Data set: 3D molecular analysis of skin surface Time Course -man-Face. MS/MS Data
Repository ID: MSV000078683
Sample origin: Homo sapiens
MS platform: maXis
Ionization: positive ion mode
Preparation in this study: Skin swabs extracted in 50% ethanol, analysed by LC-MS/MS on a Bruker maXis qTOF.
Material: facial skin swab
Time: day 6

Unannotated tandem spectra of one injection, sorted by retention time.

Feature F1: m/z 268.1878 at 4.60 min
strong (>30%): 268.190 250.197 250.172 238.931 233.185 232.134 229.210 178.950 135.006 97.133

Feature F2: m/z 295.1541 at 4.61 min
strong (>30%): 295.155 293.173 275.160 257.245 237.245 235.131 165.123 151.077 121.097 111.038

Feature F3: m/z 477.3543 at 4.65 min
strong (>30%): 474.333 453.314 406.948 303.026 286.685 257.832 250.174 242.912 182.178 151.047

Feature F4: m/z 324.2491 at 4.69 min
strong (>30%): 324.251 306.121 296.198 285.280 268.276 265.118 219.965 211.133 201.084 187.103

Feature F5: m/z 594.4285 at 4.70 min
strong (>30%): 536.185 418.170 355.282 351.204 347.202 305.147 301.131 263.126 185.091 98.108

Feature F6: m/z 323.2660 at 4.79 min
strong (>30%): 323.267 262.215
medium (5-30%): 281.225 278.203 263.213 147.123 141.095 121.900 109.113 101.990

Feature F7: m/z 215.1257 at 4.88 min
strong (>30%): 205.155 202.127 195.140 174.992 163.144 160.864 123.069 119.081 105.055
medium (5-30%): 211.069

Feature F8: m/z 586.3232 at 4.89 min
strong (>30%): 586.325 171.138
medium (5-30%): 573.079 572.250 550.535 534.615 513.259 385.169 233.158 142.092

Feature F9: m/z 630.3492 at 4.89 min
strong (>30%): 630.353 628.412 628.362 626.627 621.342 584.166 566.224 499.692 473.225 352.235

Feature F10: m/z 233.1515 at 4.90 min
strong (>30%): 233.153 195.031 174.022 140.951
medium (5-30%): 231.135 231.023 211.984 199.150 175.108 87.947

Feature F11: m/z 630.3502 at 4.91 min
strong (>30%): 630.350 564.298
medium (5-30%): 628.317 627.829 610.383 608.339 428.885 379.143 277.168 172.945

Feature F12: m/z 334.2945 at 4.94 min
strong (>30%): 334.298 316.283
medium (5-30%): 301.200 299.271 298.270 293.202 278.070 128.074 102.056 79.000

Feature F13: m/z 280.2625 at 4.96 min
strong (>30%): 280.265 278.188 183.101
medium (5-30%): 263.231 262.242 219.166 210.916 145.020 123.111 107.071

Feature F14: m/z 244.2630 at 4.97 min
strong (>30%): 244.263
medium (5-30%): 241.782 227.209 226.178 171.042 167.144 141.036 135.048 95.875 95.088

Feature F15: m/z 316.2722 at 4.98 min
strong (>30%): 280.263 250.248
medium (5-30%): 298.275 281.271 276.959 261.830 193.093 122.084 99.116 97.103

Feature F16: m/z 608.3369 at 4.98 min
strong (>30%): 608.335
medium (5-30%): 606.724 605.330 559.980 461.201 319.266 295.237 295.138 240.941 171.128

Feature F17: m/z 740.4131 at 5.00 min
strong (>30%): 740.413
medium (5-30%): 738.462 674.895 608.334 552.414 390.716 363.204 313.210 287.191 204.076

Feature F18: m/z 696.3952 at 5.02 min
strong (>30%): 696.390
medium (5-30%): 693.914 693.416 693.371 685.397 653.373 644.146 642.824 382.246 316.675

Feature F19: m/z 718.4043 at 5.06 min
strong (>30%): 715.929 715.129 707.374 697.347 626.105 503.317 368.186 331.160 280.815 189.110

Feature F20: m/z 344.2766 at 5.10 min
strong (>30%): 344.278
medium (5-30%): 342.243 301.176 285.196 280.045 257.143 233.153 215.041 109.099 93.071

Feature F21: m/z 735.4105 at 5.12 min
strong (>30%): 735.412
medium (5-30%): 691.697 683.946 582.340 455.237 390.256 387.121 362.931 161.129 129.962

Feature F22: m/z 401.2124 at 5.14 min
strong (>30%): 401.212
medium (5-30%): 300.141
weak (<5%): 398.196 381.282 270.909 220.123 179.140 171.144 141.100 121.082

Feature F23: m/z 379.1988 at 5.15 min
strong (>30%): 379.200 377.227 334.108 135.122
medium (5-30%): 377.351 318.094 314.215 237.126 205.178 185.967

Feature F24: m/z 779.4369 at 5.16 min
strong (>30%): 779.441
medium (5-30%): 776.419 768.256 735.762 704.128 687.793 411.196 370.087 338.030 201.158

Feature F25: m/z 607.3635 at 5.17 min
strong (>30%): 607.365
medium (5-30%): 605.392 587.969 417.239 403.243 363.178 339.213 332.916 277.109 127.040

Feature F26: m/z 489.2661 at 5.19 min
strong (>30%): 489.266
medium (5-30%): 486.768 486.249 445.245 423.224 261.128 210.116
weak (<5%): 454.311 311.230 180.156

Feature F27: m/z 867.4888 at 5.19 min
strong (>30%): 867.486 865.870
medium (5-30%): 829.058 812.828 717.461 567.082 479.110 297.117 227.092 205.089

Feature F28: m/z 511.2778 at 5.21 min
strong (>30%): 511.279
medium (5-30%): 508.788 490.341 477.326 474.248 285.871 190.096 172.147 155.076 133.096

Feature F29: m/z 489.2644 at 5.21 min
strong (>30%): 489.263
medium (5-30%): 365.704 365.160 361.238 345.211 327.195 275.861 202.926 171.150 171.135

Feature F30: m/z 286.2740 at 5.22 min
strong (>30%): 268.261 245.092 237.147 225.219 225.156 203.175 201.056 183.101 156.858 135.064

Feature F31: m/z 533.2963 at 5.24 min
strong (>30%): 533.295 531.374 531.266 529.951 528.856 524.266 521.495 251.121 241.188 176.100

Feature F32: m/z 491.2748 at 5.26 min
strong (>30%): 489.272 453.163 430.106 424.199 421.265 396.184 249.163 167.044 157.090 95.096

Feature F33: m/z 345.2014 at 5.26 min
strong (>30%): 345.202 330.296 287.164 269.097 254.253 238.107 235.134 229.120 188.060 105.038

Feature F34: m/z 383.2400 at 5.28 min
strong (>30%): 383.242 381.264
medium (5-30%): 380.299 369.210 364.252 341.129 304.095 275.121 123.965 110.109

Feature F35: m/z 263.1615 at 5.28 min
strong (>30%): 263.160 261.157 261.107 240.052 237.828 134.073
medium (5-30%): 248.171 245.155 225.042 128.063

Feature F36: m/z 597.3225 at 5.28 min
strong (>30%): 597.324 583.850 215.163
medium (5-30%): 407.250 332.103 329.244 323.215 311.101 277.142 214.049

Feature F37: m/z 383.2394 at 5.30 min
strong (>30%): 383.241 381.261 128.961
medium (5-30%): 314.783 299.179 273.262 261.122 232.229 154.912 95.858

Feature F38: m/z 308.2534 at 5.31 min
strong (>30%): 308.252 306.174 291.191 252.175 249.148 221.160 218.075 153.053 149.126 110.952

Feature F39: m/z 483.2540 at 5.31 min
strong (>30%): 483.257 469.751
medium (5-30%): 481.369 481.280 447.322 432.238 309.201 308.253 251.184 110.076

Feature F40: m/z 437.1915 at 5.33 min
strong (>30%): 437.192
medium (5-30%): 435.248 417.281 391.193 344.242 307.254 243.121 237.079 197.085 110.109

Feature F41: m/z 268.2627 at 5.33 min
strong (>30%): 268.265 249.138
medium (5-30%): 266.144 266.111 250.179 229.209 227.954 211.208 185.146 95.086

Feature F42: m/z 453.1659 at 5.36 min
strong (>30%): 453.166
medium (5-30%): 437.323 417.247 352.302 352.190 320.227 305.760 282.124 273.151 156.975

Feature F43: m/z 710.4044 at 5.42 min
strong (>30%): 710.402 707.404 481.815 199.166
medium (5-30%): 686.718 379.085 191.160 190.121 177.060 145.030

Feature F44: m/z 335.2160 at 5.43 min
strong (>30%): 335.219
medium (5-30%): 333.205 333.169 313.200 293.172 279.320 246.118 239.082 167.886 148.112

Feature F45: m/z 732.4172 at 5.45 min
strong (>30%): 732.416
medium (5-30%): 730.738 730.429 702.728 456.895 438.222 271.174 226.952 200.177 199.170

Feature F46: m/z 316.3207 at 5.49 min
strong (>30%): 316.320
medium (5-30%): 314.250 298.247 277.218 273.183 250.181 235.101 167.154 121.101 106.064

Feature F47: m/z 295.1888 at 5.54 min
strong (>30%): 293.207 293.175 229.109 158.964 141.123 139.076 124.152 95.084
medium (5-30%): 256.234 179.099

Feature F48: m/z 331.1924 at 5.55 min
strong (>30%): 329.210 314.301 313.157 294.270 268.258 183.117 165.123 149.068 125.138 96.072

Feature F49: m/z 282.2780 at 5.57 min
strong (>30%): 282.277
medium (5-30%): 267.232 265.206 252.264 247.231 241.160 222.188 161.139 139.112 134.925

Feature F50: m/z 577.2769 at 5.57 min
strong (>30%): 311.125
medium (5-30%): 575.310 566.774 482.252 364.225 337.107 313.133 308.253 291.192 189.093

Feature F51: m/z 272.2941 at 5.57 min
strong (>30%): 272.297 270.314
medium (5-30%): 254.183 251.212 247.031 217.197 147.026 139.116 128.968 123.127

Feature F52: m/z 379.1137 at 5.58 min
strong (>30%): 311.125
medium (5-30%): 377.238 360.221 338.176 338.100 313.110 312.132 261.012 235.140 119.084

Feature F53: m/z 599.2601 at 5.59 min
strong (>30%): 599.263
medium (5-30%): 551.825 465.228 349.160 322.249 311.132 293.178 283.134 142.939 113.915

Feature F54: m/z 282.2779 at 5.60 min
strong (>30%): 282.280 263.194 262.168 247.203 243.226 239.198 192.972 188.101 141.090 123.085

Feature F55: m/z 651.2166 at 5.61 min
strong (>30%): 337.102
medium (5-30%): 649.431 604.305 586.820 515.783 338.105 333.228 311.121 227.200 136.916

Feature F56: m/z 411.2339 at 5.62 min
strong (>30%): 411.239 373.105 362.180 223.135 221.160 151.086
medium (5-30%): 393.269 187.002 181.062 112.898

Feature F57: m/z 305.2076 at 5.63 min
strong (>30%): 305.204
medium (5-30%): 303.306 303.196 271.111 269.194 265.134 246.084 245.079 237.140 168.177

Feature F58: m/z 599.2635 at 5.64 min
strong (>30%): 599.260 311.123
medium (5-30%): 597.611 597.320 581.348 578.322 564.558 533.337 403.239 313.123

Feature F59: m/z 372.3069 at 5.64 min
strong (>30%): 372.311
medium (5-30%): 355.308 338.253 313.240 298.006 295.240 291.195 277.221 255.244 189.775

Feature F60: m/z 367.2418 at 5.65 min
strong (>30%): 367.245 365.296 365.247 365.138 323.118 307.132 264.147 244.068 171.026 159.117
